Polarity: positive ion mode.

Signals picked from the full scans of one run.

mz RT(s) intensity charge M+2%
580.579 903 3.3e1 - -
610.615 903 2.2e1 - -
140.962 903 2.0e1 - -
512.518 903 2.0e1 - -
494.811 903 2.0e1 - -
546.506 903 1.8e1 - -
540.194 903 1.0e1 - -
554.565 903 2.7e1 - -
156.994 903 2.0e1 - -
113.517 903 1.6e1 - -
621.622 903 1.6e1 - -
535.513 903 1.4e1 - -
619.593 903 1.3e1 - -
245.884 904 3.8e1 - -
603.408 904 2.6e1 - -
581.575 904 2.0e1 - -
468.459 904 2.0e1 - -
536.527 904 3.6e1 - -
653.658 904 1.2e1 - -
110.980 904 1.2e1 - -
111.868 904 1.1e1 - -
543.216 905 2.3e1 - -
286.908 905 2.2e1 - -
664.671 905 1.9e1 - -
630.603 905 1.8e1 - -
674.668 905 1.6e1 - -
513.517 905 1.1e1 - -
172.991 905 1.0e1 - -
524.521 906 3.9e1 - -
550.531 906 3.8e1 - -
618.597 906 3.5e1 - -
138.979 906 2.8e1 - -
506.473 906 2.3e1 - -
575.538 906 1.3e1 - -
128.952 906 1.2e1 - -
449.269 906 1.2e1 - -
541.208 906 4.7e1 - -
552.557 906 3.1e1 - -
539.195 906 2.7e1 - -
634.623 906 2.7e1 - -
167.988 906 2.3e1 - -
185.987 906 1.9e1 - -
516.357 906 1.9e1 - -
580.206 906 1.5e1 - -
207.028 906 1.5e1 - -
633.609 906 1.2e1 - -
354.926 906 9.1e0 - -
620.618 907 3.0e1 - -
574.544 907 2.5e1 - -
592.572 907 2.4e1 - -
602.580 907 2.3e1 - -
178.990 907 1.5e1 - -
538.209 907 1.1e1 - -
554.430 907 2.6e1 - -
101.968 907 1.5e1 - -
447.254 907 1.4e1 - -
660.648 908 1.8e1 - -
591.574 908 1.7e1 - -
534.494 908 4.7e1 - -
117.963 908 3.1e1 - -
540.546 908 2.8e1 - -
554.557 908 2.8e1 - -
642.608 908 2.0e1 - -
510.397 908 1.7e1 - -
518.469 908 1.6e1 - -
185.991 908 1.6e1 - -
566.580 909 3.1e1 1 -
496.486 909 3.0e1 - -
494.473 909 2.8e1 - -
124.965 909 1.4e1 - -
643.621 909 1.2e1 - -
102.507 909 1.1e1 - -
668.614 909 1.0e1 - -
195.993 909 1.0e1 - -
510.515 909 3.7e1 - -
114.017 909 3.7e1 - -
560.517 909 2.9e1 1 -
590.578 909 2.7e1 - -
529.254 909 2.1e1 - -
640.648 909 1.9e1 - -
672.643 909 1.4e1 - -
582.241 909 1.1e1 - -
170.098 909 9.1e0 - -
539.205 910 2.6e1 - -
634.635 910 2.5e1 - -
589.553 910 1.7e1 - -
647.444 910 1.3e1 - -
663.678 910 1.3e1 - -
603.423 910 1.2e1 - -
101.508 910 4.6e1 - -
620.613 910 3.9e1 - -
660.660 910 1.9e1 - -
579.575 910 1.8e1 - -
468.455 910 1.6e1 - -
110.966 910 1.5e1 - -
686.653 910 1.3e1 - -
665.684 910 1.0e1 - -
156.992 911 2.7e1 - -
525.515 911 2.4e1 - -
137.967 911 2.1e1 - -
621.630 911 1.8e1 - -
224.994 911 1.5e1 - -
682.163 911 1.2e1 - -
354.935 911 1.1e1 - -
535.506 911 2.6e1 - -
543.207 911 2.3e1 - -
549.525 911 2.2e1 - -
551.545 911 2.1e1 - -
510.405 911 2.0e1 - -
485.294 911 1.8e1 - -
642.482 911 1.2e1 - -
112.089 911 1.0e1 - -
500.518 911 1.0e1 - -
260.893 911 9.1e0 - -
565.562 912 2.8e1 - -
624.646 912 2.6e1 - -
616.586 912 2.3e1 - -
516.355 912 2.2e1 - -
544.496 912 1.9e1 - -
558.515 912 1.5e1 - -
109.521 912 1.3e1 - -
112.192 912 8.9e0 - -
620.620 912 4.2e1 - -
526.540 912 3.3e1 - -
546.503 912 3.1e1 - -
512.523 912 3.0e1 - -
602.567 912 2.7e1 - -
313.909 912 2.5e1 - -
638.663 912 2.0e1 - -
498.508 912 1.6e1 - -
521.499 912 1.3e1 - -
136.024 912 1.1e1 - -
523.507 913 2.1e1 - -
484.495 913 2.1e1 - -
530.479 913 1.7e1 - -
666.694 913 1.7e1 - -
456.458 913 1.2e1 - -
165.993 913 4.5e1 - -
606.596 913 3.7e1 - -
592.585 913 3.6e1 - -
580.582 913 3.5e1 - -
576.549 913 3.5e1 - -
284.917 913 3.4e1 - -
603.407 913 1.6e1 - -
458.470 913 1.0e1 - -
522.500 914 3.5e1 - -
595.605 914 2.2e1 - -
111.693 914 1.3e1 - -
112.408 914 9.3e0 - -
536.515 914 4.5e1 1 -
630.595 914 2.7e1 - -
496.499 914 2.0e1 - -
676.670 914 1.8e1 - -
509.496 914 1.5e1 - -
286.905 915 2.3e1 - -
563.538 915 2.1e1 - -
544.488 915 1.2e1 - -
716.698 915 1.2e1 - -
302.978 915 1.2e1 - -
245.883 915 4.1e1 - -
582.595 915 2.8e1 - -
684.639 915 2.2e1 - -
101.968 915 1.7e1 - -
591.561 915 1.7e1 - -
338.336 915 1.5e1 - -
102.130 915 1.4e1 - -
645.622 915 1.3e1 - -
668.652 915 1.3e1 - -
393.286 915 1.0e1 - -
284.912 916 3.6e1 - -
652.669 916 2.1e1 - -
554.451 916 2.1e1 - -
103.962 916 1.9e1 - -
497.482 916 1.4e1 - -
112.962 916 1.3e1 - -
111.279 916 1.2e1 - -
622.637 916 3.6e1 - -
453.792 916 3.3e1 - -
646.634 916 2.6e1 - -
664.682 916 2.0e1 - -
561.530 916 2.0e1 - -
572.528 916 1.6e1 - -
224.997 916 1.3e1 - -
524.517 917 4.1e1 - -
142.991 917 3.7e1 - -
101.009 917 3.4e1 - -
572.515 917 1.9e1 - -
163.993 917 1.8e1 - -
647.651 917 1.8e1 - -
521.488 917 1.6e1 - -
109.020 917 1.1e1 - -
494.814 917 2.4e1 - -
541.550 917 2.2e1 - -
542.211 917 1.4e1 - -
700.685 917 1.3e1 - -
681.165 917 9.1e0 - -
546.514 918 2.9e1 - -
568.583 918 2.6e1 - -
644.624 918 2.5e1 - -
605.593 918 2.1e1 - -
652.686 918 1.7e1 - -
314.282 918 1.4e1 - -
500.534 918 1.1e1 - -
389.814 918 1.0e1 - -
498.501 918 2.9e1 - -
672.644 918 2.0e1 - -
125.974 918 1.8e1 - -
539.199 918 1.8e1 - -
102.507 918 1.5e1 - -
575.542 918 1.3e1 - -
582.228 918 1.3e1 - -
617.592 918 1.3e1 - -
188.979 918 1.2e1 - -
610.631 919 3.0e1 - -
560.133 919 3.0e1 - -
100.958 919 2.5e1 - -
113.516 919 1.7e1 - -
163.997 919 1.6e1 - -
244.888 919 1.4e1 - -
592.577 919 4.9e1 - -
566.564 919 4.8e1 - -
590.577 919 3.1e1 - -
508.273 919 2.8e1 - -
662.665 919 2.6e1 - -
591.568 919 2.0e1 - -
614.575 919 1.9e1 - -
597.620 919 1.7e1 - -
542.226 919 1.3e1 - -
659.641 919 1.2e1 - -
215.125 919 1.0e1 - -
633.610 920 2.1e1 - -
607.602 920 2.1e1 - -
553.560 920 2.0e1 - -
569.583 920 2.0e1 - -
529.260 920 1.9e1 - -
625.648 920 1.5e1 - -
441.306 920 1.5e1 - -
301.138 920 1.4e1 - -
514.540 920 1.4e1 - -
111.847 920 1.4e1 - -
563.544 920 2.8e1 - -
635.637 920 2.7e1 - -
565.556 920 2.6e1 - -
603.581 920 1.9e1 - -
450.384 920 1.8e1 - -
207.020 920 1.5e1 - -
540.541 921 4.3e1 - -
576.548 921 4.0e1 - -
241.888 921 3.2e1 - -
651.655 921 2.4e1 - -
586.535 921 2.2e1 - -
589.557 921 1.8e1 - -
492.457 921 1.8e1 - -
715.212 921 1.8e1 1 -
527.544 921 1.6e1 - -
672.634 921 1.6e1 - -
102.128 921 1.5e1 - -
467.283 921 1.3e1 - -
159.971 921 1.2e1 - -
496.486 921 3.4e1 - -
183.972 921 1.9e1 - -
532.480 921 1.8e1 - -
535.507 921 1.8e1 - -
338.348 921 1.7e1 - -
547.503 921 1.5e1 - -
163.992 921 1.3e1 - -
112.083 921 1.0e1 - -
537.517 922 2.6e1 - -
117.963 922 2.5e1 - -
565.569 922 2.0e1 - -
484.483 922 1.9e1 - -
581.604 922 1.8e1 - -
672.653 922 1.8e1 - -
147.953 922 9.7e0 - -
606.600 922 4.2e1 1 -
515.349 922 3.8e1 - -
648.647 922 3.3e1 - -
600.554 922 2.1e1 - -
628.603 922 2.0e1 - -
229.141 922 1.7e1 - -
501.379 922 1.2e1 - -
478.434 922 9.1e0 - -
715.695 922 9.0e0 - -
608.620 923 4.8e1 - -
656.616 923 2.2e1 - -
505.257 923 1.3e1 - -
632.614 924 3.6e1 - -
635.647 924 2.6e1 - -
518.477 924 1.8e1 - -
501.364 924 1.8e1 - -
654.609 924 1.5e1 - -
583.616 924 1.5e1 - -
665.684 924 1.2e1 - -
101.962 924 1.2e1 - -
703.698 924 9.1e0 - -
538.532 924 4.9e1 - -
526.538 924 4.7e1 - -
558.509 924 2.3e1 - -
602.575 925 3.0e1 - -
553.549 925 2.9e1 - -
591.577 925 2.8e1 - -
511.504 925 1.9e1 - -
577.548 925 1.8e1 - -
128.955 925 1.3e1 - -
142.992 925 4.3e1 - -
539.537 925 3.0e1 - -
649.661 925 2.3e1 - -
623.634 925 2.2e1 - -
589.561 925 1.9e1 - -
634.637 926 4.3e1 - -
574.542 926 3.5e1 - -
646.639 926 3.2e1 - -
664.678 926 2.6e1 - -
584.524 926 1.7e1 - -
137.967 926 1.4e1 - -
103.958 926 1.9e1 - -
504.466 926 1.2e1 - -
610.639 927 3.5e1 - -
496.495 927 3.4e1 - -
579.571 927 2.7e1 - -
591.587 927 2.3e1 - -
563.534 927 2.3e1 - -
541.559 927 2.0e1 - -
256.922 927 1.8e1 - -
670.618 927 1.5e1 - -
615.583 927 1.0e1 - -
510.508 927 3.8e1 - -
595.605 927 2.4e1 - -
514.545 927 1.5e1 - -
470.477 927 1.5e1 - -
544.490 927 1.4e1 - -
521.508 927 1.2e1 - -
636.643 928 4.2e1 - -
662.669 928 4.1e1 - -
588.550 928 3.6e1 - -
660.651 928 2.5e1 - -
506.478 928 2.4e1 - -
525.521 928 2.0e1 - -
492.462 928 2.0e1 - -
113.520 928 1.7e1 - -
575.532 928 1.5e1 - -
631.610 928 1.5e1 - -
183.970 928 1.5e1 - -
508.491 929 4.0e1 1 -
165.995 929 3.7e1 - -
628.585 929 2.5e1 - -
649.642 929 2.3e1 - -
229.145 929 1.5e1 - -
178.996 929 1.2e1 - -
546.509 929 3.8e1 - -
483.481 929 1.6e1 - -
306.895 929 1.2e1 - -
666.703 929 9.8e0 - -
512.519 930 3.9e1 - -
494.468 930 2.4e1 - -
354.940 930 9.1e0 - -
568.583 930 4.8e1 - -
574.534 930 3.5e1 - -
575.538 930 2.5e1 - -
619.613 930 2.2e1 - -
671.634 930 1.5e1 - -
621.436 930 1.1e1 - -
624.646 931 4.1e1 - -
646.628 931 3.8e1 - -
565.561 931 2.7e1 - -
676.682 931 2.6e1 - -
457.312 931 2.4e1 - -
573.520 931 1.7e1 - -
171.152 931 9.9e0 - -
607.601 931 2.8e1 - -
672.657 931 2.5e1 - -
313.274 931 2.0e1 - -
598.638 931 1.7e1 - -
547.503 931 1.7e1 - -
112.968 931 1.3e1 - -
560.521 932 3.5e1 - -
591.576 932 2.7e1 - -
660.638 932 2.7e1 - -
555.563 932 2.5e1 - -
637.665 932 1.9e1 - -
521.491 932 1.4e1 - -
659.647 932 1.4e1 - -
626.565 932 1.1e1 - -
596.612 932 4.6e1 - -
554.567 932 4.5e1 - -
632.624 932 3.8e1 - -
526.528 932 3.6e1 1 -
593.590 932 3.6e1 - -
623.632 932 2.3e1 - -
511.513 932 2.0e1 - -
549.522 932 2.0e1 - -
338.347 932 1.9e1 - -
715.202 932 1.9e1 - -
110.520 932 1.3e1 - -
505.463 932 1.0e1 - -
128.957 932 9.1e0 - -
634.624 933 4.1e1 - -
158.968 933 3.2e1 - -
691.683 933 2.2e1 - -
518.469 933 2.1e1 - -
